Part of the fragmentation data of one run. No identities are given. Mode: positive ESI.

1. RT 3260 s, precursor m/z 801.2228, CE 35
783.326   7, 301.080   100, 286.029   9, 258.132   2

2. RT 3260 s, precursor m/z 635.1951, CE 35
618.120   2, 504.088   12, 474.183   3, 473.356   2, 434.067   20, 433.004   7, 272.024   100, 271.023   97, 256.141   8, 255.045   6

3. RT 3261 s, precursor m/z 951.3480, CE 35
933.266   91, 914.977   11, 907.076   6, 685.620   6, 627.609   5, 624.457   4, 521.261   9, 519.188   100, 397.285   6, 271.089   37

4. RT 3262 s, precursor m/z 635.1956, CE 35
503.075   8, 473.210   2, 433.086   16, 271.067   100, 255.131   7

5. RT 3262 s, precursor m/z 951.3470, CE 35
933.134   100, 915.113   8, 907.153   4, 896.901   5, 853.940   10, 703.229   5, 552.970   6, 518.995   68, 513.358   5, 270.982   26

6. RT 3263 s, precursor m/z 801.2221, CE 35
783.266   7, 301.058   100, 286.168   8, 258.138   3

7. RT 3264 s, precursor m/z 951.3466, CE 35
933.053   91, 915.269   5, 907.159   8, 771.419   5, 702.699   6, 700.706   5, 685.552   6, 519.132   100, 379.301   6, 271.015   17

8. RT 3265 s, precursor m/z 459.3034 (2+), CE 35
534.324   37, 520.470   20, 490.356   77, 476.391   25, 446.215   100, 441.262   48, 411.235   24, 402.297   32, 397.235   22, 367.139   16

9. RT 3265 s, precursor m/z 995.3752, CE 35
977.288   3, 959.337   6, 747.472   11, 729.377   4, 667.286   2, 519.102   100, 433.015   7, 349.213   3, 313.259   3, 301.154   2

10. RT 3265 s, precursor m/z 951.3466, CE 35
934.152   100, 890.661   19, 851.408   5, 824.814   6, 763.228   6, 729.053   9, 643.399   6, 544.334   5, 520.216   17, 519.049   48

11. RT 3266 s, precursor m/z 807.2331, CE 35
721.091   3, 559.189   7, 519.118   100, 501.198   2, 475.142   4, 433.155   9, 271.077   84

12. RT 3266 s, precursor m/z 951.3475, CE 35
935.157   100, 917.285   28, 909.355   47, 800.833   20, 791.196   32, 737.055   30, 639.135   28, 477.152   25, 453.234   84, 271.132   22

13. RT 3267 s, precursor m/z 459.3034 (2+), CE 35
534.365   40, 520.322   48, 499.259   20, 490.183   68, 476.365   52, 446.322   100, 441.327   45, 411.063   23, 402.305   61, 220.858   17

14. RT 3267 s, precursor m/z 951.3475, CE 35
935.393   11, 934.131   100, 920.620   13, 885.445   19, 790.053   10, 643.597   11, 611.489   13, 519.995   11, 519.200   39, 272.098   12

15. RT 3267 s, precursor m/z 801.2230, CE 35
784.089   11, 783.443   2, 766.255   3, 302.093   66, 301.075   100, 287.095   6, 286.046   11, 258.213   4

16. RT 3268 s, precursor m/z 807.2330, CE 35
789.112   3, 721.112   2, 559.245   8, 519.113   100, 501.208   2, 475.079   3, 433.140   9, 271.090   84

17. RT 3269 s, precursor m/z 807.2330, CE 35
790.224   3, 560.245   7, 559.306   6, 520.109   100, 519.101   70, 502.151   3, 434.128   7, 433.063   7, 272.109   43, 271.059   93

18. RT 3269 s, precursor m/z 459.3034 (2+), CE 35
534.185   40, 520.316   46, 503.395   21, 490.383   85, 476.427   37, 446.221   100, 441.198   57, 401.997   70, 309.211   24, 265.070   24

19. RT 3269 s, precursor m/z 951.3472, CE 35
934.659   12, 934.038   100, 870.725   12, 790.430   10, 704.481   19, 684.561   8, 643.431   13, 520.055   36, 519.118   35, 433.166   16

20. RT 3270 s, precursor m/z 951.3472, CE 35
934.907   100, 916.954   15, 814.784   21, 806.292   15, 801.059   51, 773.342   25, 759.546   19, 519.273   26, 495.125   20, 453.268   33

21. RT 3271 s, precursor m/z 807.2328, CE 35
721.200   2, 559.205   7, 519.123   100, 501.110   3, 475.056   2, 433.157   9, 271.051   86

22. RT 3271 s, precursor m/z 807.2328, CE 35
722.113   4, 560.197   12, 559.139   6, 520.069   100, 519.092   72, 502.147   3, 434.054   8, 433.071   9, 272.077   53, 271.026   93

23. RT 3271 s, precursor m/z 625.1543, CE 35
607.280   22, 571.115   3, 487.187   6, 413.191   4, 395.220   8, 339.199   67, 329.151   29, 321.002   4, 287.140   100, 177.094   21

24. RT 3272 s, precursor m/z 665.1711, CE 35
647.263   4, 621.098   2, 579.143   7, 533.093   47, 489.184   3, 447.146   5, 285.079   100, 242.138   4

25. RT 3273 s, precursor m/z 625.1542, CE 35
607.280   16, 606.648   7, 486.972   3, 413.196   3, 395.115   9, 339.009   82, 329.127   32, 321.022   3, 287.043   100, 177.022   30

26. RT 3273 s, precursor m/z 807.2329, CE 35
560.250   13, 559.144   7, 520.103   100, 519.146   80, 476.023   3, 434.025   6, 433.081   7, 313.139   3, 272.160   56, 271.100   97

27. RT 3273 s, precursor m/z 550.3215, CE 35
532.956   8, 532.004   28, 514.987   12, 497.064   13, 463.897   17, 379.368   7, 335.349   7, 302.170   100, 301.170   38, 203.238   16

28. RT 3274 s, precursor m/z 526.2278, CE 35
508.460   25, 491.157   8, 482.303   4, 361.779   8, 344.665   36, 309.092   100, 290.920   5, 272.247   6, 271.177   8, 165.052   9

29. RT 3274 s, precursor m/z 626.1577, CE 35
608.203   100, 396.121   27, 340.131   77, 339.103   85, 330.178   65, 329.193   52, 288.104   86, 287.113   82, 178.133   18, 177.152   25

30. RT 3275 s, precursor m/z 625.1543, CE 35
607.071   19, 571.108   3, 487.130   3, 431.155   3, 395.186   9, 339.010   77, 329.131   29, 321.164   3, 287.167   100, 176.943   25

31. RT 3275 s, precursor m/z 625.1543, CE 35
608.193   100, 396.232   42, 395.128   22, 340.134   76, 338.789   41, 330.197   76, 329.134   85, 288.014   90, 287.163   71, 177.073   42

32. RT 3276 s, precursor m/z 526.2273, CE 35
508.976   8, 508.344   19, 491.109   10, 380.142   11, 344.827   21, 343.987   21, 309.173   100, 291.053   8, 271.117   8, 165.063   9

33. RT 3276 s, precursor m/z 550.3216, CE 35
532.067   44, 514.795   29, 513.809   13, 496.542   15, 464.132   21, 463.045   13, 353.160   11, 302.098   100, 301.041   75, 203.232   15

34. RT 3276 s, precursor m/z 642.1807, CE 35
633.071   17, 625.556   33, 624.443   100, 623.476   17, 609.125   20, 597.504   17, 575.653   22, 553.724   32, 537.084   19, 423.229   19

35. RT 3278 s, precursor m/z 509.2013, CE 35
500.999   30, 492.291   17, 491.390   100, 477.005   25, 465.217   22, 446.177   14, 444.808   53, 435.353   21, 423.179   14, 406.769   14

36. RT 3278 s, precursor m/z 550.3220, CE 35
532.328   18, 514.402   12, 497.274   11, 496.254   11, 479.411   14, 463.986   28, 353.230   12, 335.310   15, 302.078   100, 301.007   62

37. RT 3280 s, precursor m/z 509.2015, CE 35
491.196   100, 481.182   84, 480.332   74, 473.475   96, 465.225   97, 443.514   58, 345.396   58, 307.995   49, 289.172   63, 267.159   81

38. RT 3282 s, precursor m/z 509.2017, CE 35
491.381   100, 481.055   12, 473.482   19, 465.173   11, 449.486   14, 431.259   15, 428.202   30, 417.392   14, 353.232   16, 225.211   13

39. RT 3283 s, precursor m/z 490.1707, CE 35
475.318   16, 473.231   100, 472.169   38, 471.351   20, 462.368   13, 444.073   10, 428.484   8, 421.783   10, 417.022   12, 399.900   11

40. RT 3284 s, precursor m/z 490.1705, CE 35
473.249   100, 472.194   48, 462.207   7, 454.316   12, 371.728   14, 367.055   8, 354.883   8, 309.256   8, 286.087   6, 221.176   6

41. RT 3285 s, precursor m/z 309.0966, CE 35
290.990   25, 165.065   24, 146.943   100, 137.054   8, 108.985   3

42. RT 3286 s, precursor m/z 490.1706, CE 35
473.288   86, 472.484   100, 471.436   34, 462.409   47, 453.270   22, 446.404   29, 427.259   26, 309.109   20, 278.166   17, 265.020   24

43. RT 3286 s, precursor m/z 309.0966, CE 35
291.121   22, 164.992   20, 146.947   100, 136.981   7, 109.027   2

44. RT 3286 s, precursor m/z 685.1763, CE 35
667.218   8, 479.090   8, 433.166   13, 425.109   7, 369.102   75, 359.109   17, 317.204   100, 301.974   4, 271.048   86, 207.084   55

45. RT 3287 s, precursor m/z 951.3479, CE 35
933.093   100, 907.159   9, 771.641   6, 770.686   4, 685.263   11, 667.416   9, 642.525   6, 519.149   65, 433.315   5, 271.269   16

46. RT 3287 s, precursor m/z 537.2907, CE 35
519.324   100, 505.322   58, 499.703   33, 493.389   67, 489.119   63, 471.072   26, 452.716   35, 405.414   35, 389.209   31, 288.875   42

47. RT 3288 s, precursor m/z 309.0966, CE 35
291.072   22, 164.976   13, 146.917   100, 137.010   4

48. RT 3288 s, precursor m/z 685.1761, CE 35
667.278   7, 666.434   7, 479.115   6, 433.151   16, 369.099   60, 359.059   13, 351.003   7, 317.057   100, 271.115   96, 207.093   62

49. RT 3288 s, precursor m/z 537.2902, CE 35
521.275   31, 519.305   93, 493.335   100, 492.436   32, 485.712   32, 466.296   34, 437.333   29, 403.417   50, 313.168   58, 242.098   35

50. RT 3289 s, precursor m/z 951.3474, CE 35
933.087   100, 685.250   5, 667.463   5, 649.499   5, 645.184   4, 642.445   6, 519.159   72, 485.318   5, 397.007   4, 271.088   6

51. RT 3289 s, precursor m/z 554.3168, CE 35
537.060   73, 536.326   28, 519.114   100, 518.497   11, 501.046   10, 494.348   6, 389.016   4, 387.188   6, 335.225   7, 289.109   18

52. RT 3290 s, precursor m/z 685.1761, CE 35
667.372   8, 666.545   5, 479.198   3, 433.169   15, 425.156   5, 369.139   61, 359.185   16, 317.162   100, 271.144   94, 207.040   59

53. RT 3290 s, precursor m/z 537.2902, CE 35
527.491   34, 519.101   100, 510.349   27, 500.923   31, 493.230   44, 491.977   67, 462.739   42, 365.091   40, 289.199   39, 288.101   29

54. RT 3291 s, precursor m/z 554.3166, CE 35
537.145   42, 536.469   40, 519.018   100, 518.164   17, 501.138   8, 500.491   7, 483.205   5, 464.918   9, 288.944   25, 271.299   12

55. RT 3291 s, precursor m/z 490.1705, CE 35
474.205   23, 473.186   100, 445.123   23, 429.381   16, 378.814   11, 353.372   9, 308.957   12, 255.080   10, 213.008   15, 187.910   12

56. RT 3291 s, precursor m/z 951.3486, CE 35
933.146   100, 907.417   11, 821.993   15, 771.590   13, 648.998   9, 585.641   8, 521.214   7, 519.084   58, 463.336   8, 270.830   14

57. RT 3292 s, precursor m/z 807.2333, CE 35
789.073   4, 559.231   13, 541.266   3, 519.072   87, 433.065   4, 367.159   2, 313.205   3, 271.096   100

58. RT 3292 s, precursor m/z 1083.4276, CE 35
1065.274   8, 1039.318   13, 1027.914   5, 921.213   100, 902.955   14, 681.131   6, 673.277   12, 655.315   15, 519.134   68, 433.188   15

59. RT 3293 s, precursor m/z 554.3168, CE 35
545.456   8, 537.067   75, 536.302   25, 519.117   100, 518.439   29, 517.406   6, 500.831   25, 482.962   6, 289.196   20, 271.045   11

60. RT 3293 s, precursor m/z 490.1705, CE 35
473.259   100, 460.237   26, 455.288   48, 431.355   29, 425.850   28, 350.191   14, 213.152   18, 176.976   18, 147.011   15, 144.831   20

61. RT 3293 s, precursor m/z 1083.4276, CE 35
1066.321   34, 1053.999   32, 922.265   100, 844.173   18, 836.225   30, 681.881   23, 674.461   14, 673.781   20, 520.003   28, 519.122   34

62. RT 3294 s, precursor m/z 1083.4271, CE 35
1065.270   13, 937.751   6, 921.214   100, 903.476   8, 835.317   6, 680.910   12, 673.618   8, 519.232   45, 433.108   15, 337.017   6

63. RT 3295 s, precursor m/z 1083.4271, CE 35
922.554   12, 921.935   100, 904.125   20, 818.145   10, 673.362   25, 655.343   18, 520.197   40, 519.104   56, 501.405   13, 367.357   15

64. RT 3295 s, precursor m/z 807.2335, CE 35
789.255   5, 559.182   13, 541.307   2, 520.258   2, 519.058   87, 474.951   2, 433.048   3, 313.125   2, 271.099   100

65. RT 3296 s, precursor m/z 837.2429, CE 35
819.028   4, 751.081   3, 589.236   7, 549.079   96, 531.140   4, 505.036   4, 463.032   10, 301.145   100, 286.133   10, 258.008   6

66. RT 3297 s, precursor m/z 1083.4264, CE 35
1065.115   6, 921.308   100, 920.692   18, 903.202   10, 835.296   10, 834.678   4, 681.226   12, 673.438   11, 519.159   46, 433.067   23

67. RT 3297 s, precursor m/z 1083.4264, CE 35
1065.386   12, 922.160   100, 921.333   43, 908.118   15, 903.776   15, 716.371   9, 520.119   38, 519.134   82, 432.941   28, 415.258   17

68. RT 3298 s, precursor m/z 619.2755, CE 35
601.247   100, 583.301   30, 317.095   45, 315.187   35, 299.142   23, 273.117   58, 258.116   20, 255.147   11, 242.192   18, 228.160   19

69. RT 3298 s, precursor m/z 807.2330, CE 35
789.301   5, 788.542   2, 643.452   3, 559.193   12, 541.242   4, 520.290   2, 519.012   100, 433.097   3, 313.189   4, 271.099   99

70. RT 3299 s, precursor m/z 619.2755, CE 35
601.208   100, 583.266   29, 317.161   36, 315.104   33, 299.155   24, 273.227   62, 258.125   18, 255.168   11, 242.200   15, 228.090   21

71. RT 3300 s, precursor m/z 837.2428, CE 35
818.904   3, 589.221   5, 549.148   100, 531.054   4, 505.274   3, 463.184   11, 343.104   3, 301.098   96, 286.095   13, 258.059   7

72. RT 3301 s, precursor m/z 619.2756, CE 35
601.336   100, 583.328   36, 317.111   43, 315.246   37, 299.212   25, 273.161   71, 258.153   18, 255.128   10, 242.102   16, 228.171   22

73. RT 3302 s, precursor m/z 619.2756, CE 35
602.306   100, 584.375   33, 318.166   23, 317.134   21, 316.242   16, 315.177   18, 274.276   29, 273.128   42, 256.151   11, 228.106   14

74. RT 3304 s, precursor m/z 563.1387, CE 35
545.129   3, 519.099   6, 477.150   29, 315.144   100

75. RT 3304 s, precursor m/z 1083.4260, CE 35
1053.588   37, 1035.359   45, 923.380   100, 921.595   39, 783.474   26, 683.191   29, 630.495   26, 521.610   44, 520.281   29, 519.342   31

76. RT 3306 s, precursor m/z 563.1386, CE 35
545.033   4, 519.131   6, 477.051   24, 315.135   100

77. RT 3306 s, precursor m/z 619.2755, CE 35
602.259   100, 584.321   33, 318.218   20, 317.160   19, 316.378   16, 315.139   15, 300.209   12, 274.246   31, 273.122   37, 243.166   16

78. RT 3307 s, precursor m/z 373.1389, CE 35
355.039   71, 345.148   4, 341.088   100, 331.116   2, 327.097   4, 220.035   17, 166.019   12

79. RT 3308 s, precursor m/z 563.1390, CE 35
545.003   4, 519.106   7, 477.059   26, 315.134   100

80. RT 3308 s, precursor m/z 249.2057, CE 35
231.096   16, 221.202   3, 203.052   7, 193.167   4, 189.167   4, 175.097   7, 172.917   100, 116.943   10, 114.971   35, 100.883   4

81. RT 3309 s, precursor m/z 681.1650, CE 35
663.185   7, 662.270   5, 595.105   7, 549.043   49, 505.157   2, 463.120   7, 301.072   100, 286.134   6, 258.191   2

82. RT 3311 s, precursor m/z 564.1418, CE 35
546.124   3, 545.016   3, 520.249   4, 519.164   7, 478.064   15, 477.090   29, 316.214   38, 315.140   100

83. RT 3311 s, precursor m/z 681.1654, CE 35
663.451   3, 662.276   5, 637.457   3, 595.165   6, 549.037   57, 505.129   4, 463.118   5, 433.244   5, 301.060   100, 286.165   12

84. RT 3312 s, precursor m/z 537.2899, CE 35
519.609   23, 518.890   100, 501.246   14, 493.416   13, 491.286   12, 475.340   22, 448.165   11, 403.132   61, 375.100   8, 289.171   14

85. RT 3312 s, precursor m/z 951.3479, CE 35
933.373   97, 932.714   37, 771.368   21, 759.059   29, 758.206   14, 642.445   16, 625.684   12, 519.063   100, 433.132   15, 271.014   43

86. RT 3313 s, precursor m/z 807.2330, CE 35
790.333   11, 560.243   8, 559.166   10, 520.112   90, 519.152   76, 433.995   12, 290.237   11, 289.155   22, 272.137   82, 270.978   100

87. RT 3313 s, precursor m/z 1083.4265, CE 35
963.903   18, 923.591   76, 922.947   100, 920.663   27, 877.256   22, 874.100   22, 763.423   20, 585.663   18, 579.475   17, 520.160   25

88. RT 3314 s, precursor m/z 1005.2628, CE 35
987.744   2, 986.995   10, 975.054   100, 757.104   2, 519.108   18, 439.105   2

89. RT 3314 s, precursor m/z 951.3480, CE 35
933.143   52, 890.605   7, 789.339   7, 771.344   14, 770.552   7, 642.584   6, 521.235   6, 519.135   100, 433.038   13, 271.183   31

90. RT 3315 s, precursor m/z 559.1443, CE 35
541.246   38, 540.385   18, 523.150   23, 515.414   60, 455.102   8, 347.021   28, 329.031   40, 311.125   100, 293.090   35, 265.148   20

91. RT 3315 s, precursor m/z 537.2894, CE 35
521.300   18, 519.065   50, 505.444   20, 501.377   19, 493.584   25, 492.866   15, 475.326   20, 403.235   100, 289.047   21, 271.041   22

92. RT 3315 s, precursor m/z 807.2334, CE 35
789.271   5, 560.023   15, 559.049   5, 520.087   100, 519.099   71, 290.307   9, 289.101   14, 272.128   64, 271.055   78, 253.158   12

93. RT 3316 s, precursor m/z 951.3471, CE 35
933.200   23, 932.241   3, 771.036   4, 758.255   4, 703.454   8, 685.370   6, 520.376   4, 519.047   100, 433.192   9, 271.141   38

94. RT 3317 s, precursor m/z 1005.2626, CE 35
987.070   11, 975.024   100, 703.117   6, 519.180   13, 337.208   3

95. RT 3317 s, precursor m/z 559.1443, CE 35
541.267   39, 540.476   27, 523.133   30, 515.398   25, 434.155   10, 347.117   32, 329.019   42, 311.177   100, 293.191   32, 265.128   22

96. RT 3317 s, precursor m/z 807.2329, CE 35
560.293   24, 520.145   100, 519.024   62, 433.131   7, 290.179   18, 289.094   32, 272.113   60, 271.050   91, 254.174   7, 253.270   13

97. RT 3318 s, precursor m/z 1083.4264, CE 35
1067.137   24, 1053.234   14, 1040.915   27, 979.982   16, 923.360   100, 922.662   39, 874.446   27, 688.412   13, 521.264   21, 519.246   21

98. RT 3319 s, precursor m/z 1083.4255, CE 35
1029.444   5, 921.303   100, 903.151   15, 835.477   6, 673.199   6, 579.256   3, 561.188   3, 519.185   53, 432.846   11, 378.987   5

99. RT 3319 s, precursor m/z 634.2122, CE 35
616.406   100, 615.337   38, 597.357   4, 573.021   5, 453.105   67, 452.481   14, 424.964   4, 357.281   3, 291.286   11, 270.940   7

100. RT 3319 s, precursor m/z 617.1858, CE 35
600.270   10, 599.203   100, 589.251   11, 582.365   6, 581.250   21, 573.068   19, 555.371   10, 454.413   15, 315.053   12, 270.976   7

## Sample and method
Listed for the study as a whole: Petroselinum crispum, blank sample
Acquired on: LTQ-FT (Thermo Fisher Scientific)
Sample: treatment: greenhouse grown, 34S labeled; cultivar: Paramount; organism: Petroselinum crispum; tissue: shoot
Data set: LC-MS analysis of parsley
